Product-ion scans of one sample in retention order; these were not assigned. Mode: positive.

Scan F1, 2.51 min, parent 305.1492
STRONG (above 30% of base peak):
305.1505,259.1441
WEAK (below 10%):
287.0999,287.1372,259.0996,230.1046,261.1231,143.0854,216.1383,216.1028,213.0905,273.1233,231.1137,145.1017,217.0985,173.0957,171.1175,119.0859

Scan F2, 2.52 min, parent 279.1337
STRONG (above 30% of base peak):
279.1346
MEDIUM (10-30%):
261.1229
WEAK (below 10%):
233.1285,261.0859,262.1051,247.1081,145.1013,173.0962,235.1450,234.1125,110.0600,216.1026,190.1226,187.1128,119.0858,215.1063,124.0751,205.0999,162.0913,174.0914,131.0857,191.1059,177.0905,83.0493,107.0858,235.1096,219.1157,261.1526

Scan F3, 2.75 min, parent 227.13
STRONG (above 30% of base peak):
151.0728,165.0885
MEDIUM (10-30%):
100.1121
WEAK (below 10%):
195.0989,197.1146,209.1650,84.0557

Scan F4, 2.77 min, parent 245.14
STRONG (above 30% of base peak):
165.0886,151.0729,195.0991
MEDIUM (10-30%):
227.1254
WEAK (below 10%):
183.0994,213.1096

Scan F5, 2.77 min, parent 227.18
STRONG (above 30% of base peak):
151.0728,165.0885
MEDIUM (10-30%):
100.1121
WEAK (below 10%):
195.0990,197.1146,209.1650,84.0557

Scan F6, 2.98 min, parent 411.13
STRONG (above 30% of base peak):
411.1320,393.1227,347.1156,375.1132,329.1031,301.1075,379.1105,259.0959,365.1303,287.0922,319.1191,241.0861
MEDIUM (10-30%):
283.0970,173.0964,255.1023,333.1038,227.1070,393.1649,213.0914,217.0862,361.1004,269.0811,257.1171,305.1058,311.1273,357.0985,201.0910,185.0962

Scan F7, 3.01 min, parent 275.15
STRONG (above 30% of base peak):
163.0730
MEDIUM (10-30%):
225.1099,181.0835,151.0729,195.0991,177.0885,239.1255
WEAK (below 10%):
165.0886,207.0991,257.1342,213.1100,243.1207

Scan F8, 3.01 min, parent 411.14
STRONG (above 30% of base peak):
393.1223,347.1155,375.1085,329.1034,301.1074,365.1288,287.0921,273.1128,379.1112,259.0956,257.1166,333.1012,361.0996,393.1657
MEDIUM (10-30%):
241.0861,213.0905,319.1176,201.0916,357.0948,283.0971,215.1073,315.0886,255.1022,173.0963,269.0815,199.0759,227.1072,215.0709

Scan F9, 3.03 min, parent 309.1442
STRONG (above 30% of base peak):
309.1446,291.1333
MEDIUM (10-30%):
265.1546,247.1447,263.1385,230.1182,291.0959,292.1183,202.1226
WEAK (below 10%):
277.1185,248.1281,160.0757,218.1178,246.1129,162.0917,263.1010,175.0756,245.1214,203.1054,217.0840,161.0960,159.0802,273.1177,220.0986,119.0854,245.0812,173.0964,227.1068

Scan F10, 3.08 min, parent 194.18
STRONG (above 30% of base peak):
135.0442
WEAK (below 10%):
107.0491,176.1070,162.0917,176.1434,148.0756,134.0599,120.0808,149.0599,176.0700,166.0857,138.0912

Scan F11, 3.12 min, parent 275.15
STRONG (above 30% of base peak):
163.0730
MEDIUM (10-30%):
225.1098,181.0835,151.0730,177.0886,195.0991,239.1254
WEAK (below 10%):
165.0885,207.0993,213.1099,243.1193,257.1325

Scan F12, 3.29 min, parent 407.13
STRONG (above 30% of base peak):
389.1276,361.1341,343.1186,375.1154,315.1269
MEDIUM (10-30%):
371.1148,389.1699,325.1080,375.1569,297.1132,227.1068,347.1196,197.0959,211.1121,173.0965,241.0864,255.1020,213.0914,390.1589,315.0882,225.1266,357.1055,269.1173,287.1286,171.1168,185.0967,241.1222,239.1068

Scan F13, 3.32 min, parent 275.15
STRONG (above 30% of base peak):
163.0730
MEDIUM (10-30%):
225.1099,151.0729,181.0835,195.0993,177.0886,239.1255
WEAK (below 10%):
165.0887,207.0990,213.1098,257.1358,243.1198

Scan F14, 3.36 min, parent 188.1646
STRONG (above 30% of base peak):
188.1648,142.1593
MEDIUM (10-30%):
86.0966,100.1122,132.1021
WEAK (below 10%):
76.0396,153.0911

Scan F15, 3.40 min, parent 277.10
STRONG (above 30% of base peak):
249.1012,191.0592,277.0960,133.0174
MEDIUM (10-30%):
151.0281,247.0858,209.0699,231.0893,189.0437
WEAK (below 10%):
259.1072,229.0759,131.0018,259.1454,163.0744,115.0069,203.0598,149.0127,245.1282,203.1071,161.0962,231.1124,122.0604,267.1119,145.1012,217.1231,260.0925,189.0915,173.0964

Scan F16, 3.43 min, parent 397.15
STRONG (above 30% of base peak):
379.1462,379.1052,333.0978,315.1231,333.1351,361.1307,351.1063,365.1356,273.1112,287.0938,287.1236,259.0963,201.0913,213.0917,319.1236,173.0964,315.0864,245.0808,343.1191,215.1071,361.0912,227.1071,229.0869,159.0811,245.1176,175.0759,305.1038,199.0755

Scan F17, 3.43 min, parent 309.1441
STRONG (above 30% of base peak):
309.1442,291.1332
MEDIUM (10-30%):
292.1176,277.1185,264.1224,263.1405,245.1187
WEAK (below 10%):
203.1059,217.1210,189.0906,175.0749,124.0759,245.0794,217.0853,173.0971,175.1116,159.0812,161.0960,133.1016,203.0687,246.1126,164.0703,291.0923,263.0930,145.1013,232.0973,105.0700,119.0858

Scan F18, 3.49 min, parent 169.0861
STRONG (above 30% of base peak):
111.0443,169.0863,123.0806,109.0650,127.0756,151.0757
MEDIUM (10-30%):
95.0857,81.0702,99.0806,141.0913
WEAK (below 10%):
85.0650,83.0495,79.0545,99.0442,107.0857,105.0701,95.0493,125.0601

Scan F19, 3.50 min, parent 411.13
STRONG (above 30% of base peak):
411.1308,393.1175,347.1149,393.1729,329.1025,287.0918,375.1547,301.1072,365.1251,231.1016,375.1107,319.1197,213.0917,347.1547,273.1121,315.0875,241.0860,227.1065,215.1070,329.1394,379.1096,201.0911,211.1123,283.0968,185.0964,257.1176,333.0999,199.1121

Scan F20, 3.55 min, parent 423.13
STRONG (above 30% of base peak):
423.1294,405.1173,359.1127
MEDIUM (10-30%):
405.1654,377.1291,341.1024,387.1115,313.1066,345.0996,387.1483,331.1194,269.1180,341.1399,227.1074,391.1541,391.1020,243.1016,257.1163,285.1124,299.0952,299.1278,271.0972,255.1017,241.1224,345.1400,211.1123,359.1531,213.0911

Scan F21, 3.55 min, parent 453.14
STRONG (above 30% of base peak):
453.1386,435.1285,389.1261,343.1188,371.1096
MEDIUM (10-30%):
417.1151,447.3452,421.1130,301.1071,407.1401,329.1025,283.0963,297.1124,195.0993,255.1013,151.0741,357.0992,371.1519,239.1072,271.0974,375.1096,165.0888,361.1318,197.0962,229.0858,269.1185,311.0902,399.1068

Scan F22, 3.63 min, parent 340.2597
STRONG (above 30% of base peak):
322.2488,340.2589,209.1650
MEDIUM (10-30%):
96.0809,114.0914,227.1757,113.1074
WEAK (below 10%):
322.1296,226.1910,294.1341,276.1247,304.1187,322.0931,234.1133,308.1142,294.0998,276.0888,322.1668,262.1088,280.1185

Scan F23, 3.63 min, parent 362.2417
STRONG (above 30% of base peak):
362.2407
WEAK (below 10%):
344.1535,327.1067,316.1222,344.1172,299.1110,281.1027,309.0966,330.1386,344.1876,326.1416,239.0911,302.1456,345.1469,316.1600,309.1311,274.1106,345.1088,317.1487,263.0918,318.2102,179.0696,327.1410,110.0599,267.0870,284.1277,295.0796,270.1147

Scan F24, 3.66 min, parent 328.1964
STRONG (above 30% of base peak):
117.0547
MEDIUM (10-30%):
89.0598,133.0860,311.1698
WEAK (below 10%):
161.0810,177.1123,310.1295,87.0441

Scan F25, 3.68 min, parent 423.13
STRONG (above 30% of base peak):
423.1280,405.1149,405.1700,359.1116
MEDIUM (10-30%):
387.1017,377.1218,313.1074,299.0914,387.1467,331.1178,341.1371,267.1010,391.1031,269.1177,341.1052,359.1587,225.0910,271.0965,313.1436,363.1073,227.1067,253.1220,391.1498,345.0992,285.1126,317.1035,257.1182,211.1117

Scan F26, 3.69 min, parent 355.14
STRONG (above 30% of base peak):
337.1317,291.1231,319.1192,273.1125,355.1415,231.1013,245.1166,203.1069,189.0910,292.1180,277.1102,161.0966,309.1356,175.0757,309.1006,323.1227,227.1073,173.0968,217.0868,213.0908,291.0876,301.1071,187.1115,157.1012,259.0977,219.1003,263.0896,187.0749

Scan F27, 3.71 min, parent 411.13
STRONG (above 30% of base peak):
411.1303,393.1151,347.1140,329.1023,393.1626,319.1188,301.1076,329.1392,375.1020,365.1223,287.0921,215.1068,375.1517,283.0970,213.0915,333.0986,243.1019
MEDIUM (10-30%):
259.0949,287.1278,241.0864,227.1076,173.0962,269.1168,241.1224,379.1554,239.1077,311.1274,185.0957

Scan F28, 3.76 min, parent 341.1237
STRONG (above 30% of base peak):
277.1073,231.1017,189.0909,305.1021,203.1066,323.1111,217.0862,259.0967,173.0961,249.1104,295.1168,161.0962,187.1121,233.1169,175.0755,263.0883,145.1012,217.1221,119.0855,177.0902,159.1169,175.1116,215.1067,309.1458,341.1218,163.0756,213.0910,245.0807

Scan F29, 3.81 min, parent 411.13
STRONG (above 30% of base peak):
411.1293,393.1158,347.1147,365.1247,375.1026,301.1073,393.1621,259.0964,375.1516,215.1073,287.0916,231.1017,319.1195,201.0909,329.1335,273.1123,329.1051,255.1018,241.0870,333.0992,347.1524,243.1008,213.0919,287.1277,257.1163,227.1061
MEDIUM (10-30%):
357.1339,311.1278

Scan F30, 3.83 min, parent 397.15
STRONG (above 30% of base peak):
379.1451,315.1227,333.1348,361.1299,273.1127,215.1071,287.1281,227.1067,333.0976,365.1336,201.0908,343.1181,217.0863,319.1213,213.0914,301.1081,269.1172,255.1019,287.0917,173.0961,379.1031,245.1165,259.0958,241.1226,229.0860,231.1010,157.1014,175.0754

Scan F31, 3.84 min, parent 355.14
STRONG (above 30% of base peak):
291.1230,337.1308,319.1185,245.1170,231.1013,273.1121,355.1437,203.1068,189.0910,217.0860,175.0752,309.1347,173.0963,291.0866,277.1092,245.0810,323.1231,309.0971,301.1066,263.0900,217.1217,205.0858,161.0963,259.0971,201.0914,227.1068,337.0916,145.1015

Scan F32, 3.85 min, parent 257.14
STRONG (above 30% of base peak):
163.0729,151.0729
MEDIUM (10-30%):
195.0992,181.0835,165.0886
WEAK (below 10%):
177.0886,225.1092,197.1147

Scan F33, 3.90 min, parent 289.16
STRONG (above 30% of base peak):
163.0730,195.0992
MEDIUM (10-30%):
225.1099,165.0887,151.0730,181.0836,239.1256,177.0886
WEAK (below 10%):
257.1355,207.0993,227.1255

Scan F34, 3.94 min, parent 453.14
STRONG (above 30% of base peak):
453.1334,435.1262,153.0889,389.1193,447.3494
MEDIUM (10-30%):
163.0740,371.1075,375.1081,417.1098,311.1277,343.1181,311.0912,301.1075,329.1023,407.1352,371.1551,227.1074,325.1071,241.0862,329.1403,255.1017,283.0960,417.1610,421.1196,361.1302,267.1020,271.0974,357.0990

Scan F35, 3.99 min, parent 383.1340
STRONG (above 30% of base peak):
383.1307,319.1184,365.1239,301.1070,347.1121,273.1123,259.0961,213.0918,231.1020,337.1295,305.1038,217.0867,291.1237,215.1076,301.1429,241.0865,277.1074,351.1146,347.1497,185.0961,201.0910,287.0917,229.1227,245.1169,227.1071,173.0966,159.0809,187.1118

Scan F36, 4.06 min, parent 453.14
STRONG (above 30% of base peak):
435.1229,447.3477,371.1508,389.1191,343.1194,417.1109,297.1122,269.1173,255.1019,435.1878,357.0984,407.1339,109.0649,417.1691,177.0897,215.1070,299.1284,389.1635,347.1141,223.1121,175.0757,311.0925,329.1029,315.1234,253.1229,375.1106,213.0918,421.1619

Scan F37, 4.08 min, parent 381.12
STRONG (above 30% of base peak):
381.1165,363.1490,317.1393,299.1278,345.1353,317.1027,257.1167,335.1137,349.1380,215.1073
MEDIUM (10-30%):
201.0909,271.1315,289.1082,243.1018,227.1074,229.1216,271.0972,363.1091,157.1015,335.1471,229.0860,173.0963,303.1253,211.1120,213.0919,185.0960,299.0922,199.1119

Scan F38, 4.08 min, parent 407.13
STRONG (above 30% of base peak):
407.1351
MEDIUM (10-30%):
389.1209,343.1190,361.1314,315.1234,389.1663,269.1175,301.1076,371.1541,297.1121,325.1071,371.1097,343.1563,227.1073,213.0912,329.1031,255.1015,375.1599,241.1225,283.1329,299.1289,239.1081,211.1124,375.1110,255.1380,329.1402
WEAK (below 10%):
347.1176,283.0962

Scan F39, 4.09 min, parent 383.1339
STRONG (above 30% of base peak):
319.1182,383.1357,365.1228,301.1070,347.1143,273.1123,291.1234,231.1018,337.1292,259.0969,245.1176,287.0917,213.0918,199.1121,305.1034,189.0912,301.1433,215.1073,241.0868,173.0962,229.1226,203.1072,227.1070,245.0820,347.1511,243.1024,217.0864,187.1122

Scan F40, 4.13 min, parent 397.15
STRONG (above 30% of base peak):
397.1550,379.1430,361.1298,333.1349,315.1230,273.1125,287.1280,291.1306,319.1213,227.1071,301.1074,245.1181,217.0869,333.0978,229.1224,215.1073,231.1018,287.0920,255.1024,173.0969,351.1464,201.0915,305.1027,365.1327,213.0922,259.0964,185.0959,337.1326

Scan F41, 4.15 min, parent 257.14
STRONG (above 30% of base peak):
163.0730,151.0729,195.0992,165.0886
MEDIUM (10-30%):
181.0835
WEAK (below 10%):
225.1098,177.0886

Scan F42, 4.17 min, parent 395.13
STRONG (above 30% of base peak):
395.1346,377.1220,331.1193,349.1309,313.1069,303.1233,359.1109
MEDIUM (10-30%):
243.1021,285.1125,271.0969,215.1071,313.1440,257.1170,199.1123,363.1140,201.0914,377.1740,331.1549,241.1230,359.1520,363.1555,317.1045,289.1077,185.0968,239.1075,227.1068,173.0963,211.1130

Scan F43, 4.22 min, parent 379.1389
STRONG (above 30% of base peak):
363.1479,345.1350,317.1391,299.1277,271.1334,335.1131,257.1170,363.1078,243.1010,317.1027,349.1390,289.1077,303.1249,285.1123,215.1071,201.0913,157.1013,213.0924,199.1119,335.1520,227.1070,229.0864,185.0960,229.1224,203.1072,289.1441,211.1122,197.0962

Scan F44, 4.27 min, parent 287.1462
STRONG (above 30% of base peak):
163.0729,287.1471
MEDIUM (10-30%):
151.0729,181.0835,229.1048,195.0994,225.1098
WEAK (below 10%):
165.0888,177.0887

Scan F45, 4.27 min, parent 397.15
STRONG (above 30% of base peak):
397.1521,379.1411,315.1227,333.1341,361.1289,287.1275,273.1126,319.1189,301.1072,227.1071,255.1020,351.1458,231.1020,213.0915,201.0915,269.1172,291.1232,203.1065,245.1172,215.1073,173.0963,259.0968,189.0914,241.1230,187.1121,343.1183,271.1328,287.0916

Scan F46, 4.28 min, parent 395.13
STRONG (above 30% of base peak):
395.1345,377.1204,331.1188,349.1311,359.1135,313.1072,359.1516
MEDIUM (10-30%):
377.1711,243.1013,271.0968,303.1233,331.1554,285.1126,317.1031,215.1075,229.0861,313.1431,257.1176,227.1076,201.0906,289.1076,271.1327,211.1123,363.1118,335.1150,229.1228,285.1485,173.0965

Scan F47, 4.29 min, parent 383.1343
STRONG (above 30% of base peak):
319.1182,365.1242,383.1341,347.1131,273.1124,337.1288,231.1014,259.0966,301.1070,215.1072,305.1024,291.1226,203.1067,213.0916,301.1431,189.0911,277.1074,365.1639,245.1171,255.1012,287.0912,187.1118,227.1072,347.1506,229.1226,217.0860,173.0962,201.0913

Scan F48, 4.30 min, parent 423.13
STRONG (above 30% of base peak):
423.1271,405.1643
MEDIUM (10-30%):
387.1472,359.1524,405.1184,359.1096,313.1436,227.1078,341.1398,331.1186,239.1073,377.1208,341.1021,391.1494,313.1074,241.1220,253.1233,211.1125,345.0983,299.1233,285.1126,281.1167,271.0965,327.1241,225.0924,271.1313,299.0914,185.0969

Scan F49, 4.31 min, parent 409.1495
STRONG (above 30% of base peak):
409.1510,391.1406,345.1347,327.1233,299.1279,373.1271,285.1125,363.1475
MEDIUM (10-30%):
257.1176,331.1196,377.1294,317.1395,239.1071,215.1072,267.1015,313.1075,199.1120,211.1118,243.1022,271.0978,241.1229,283.1325,213.0916,271.1326,225.0913,197.0960,253.1226,303.1233

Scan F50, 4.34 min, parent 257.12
STRONG (above 30% of base peak):
165.0886,151.0729,257.1171
MEDIUM (10-30%):
195.0991,242.0939,163.0729
WEAK (below 10%):
241.0864

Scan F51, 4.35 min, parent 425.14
STRONG (above 30% of base peak):
425.1431,407.1316,361.1299,343.1183,301.1069,315.1232,389.1175,283.0961,287.0915,379.1388,269.1175,347.1148,255.1021,273.1119,329.1027,245.1167,227.1076
MEDIUM (10-30%):
257.1178,241.0868,215.1073,211.1121,333.1344,199.1117,343.1556,297.1119,231.1009,287.1282,271.1320

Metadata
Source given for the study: environmental samples
Instrument: Q Exactive
Preparation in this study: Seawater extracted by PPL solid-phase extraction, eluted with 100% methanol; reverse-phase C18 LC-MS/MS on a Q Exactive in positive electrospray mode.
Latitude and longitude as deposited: 34.85 N, 121.40 W
Method: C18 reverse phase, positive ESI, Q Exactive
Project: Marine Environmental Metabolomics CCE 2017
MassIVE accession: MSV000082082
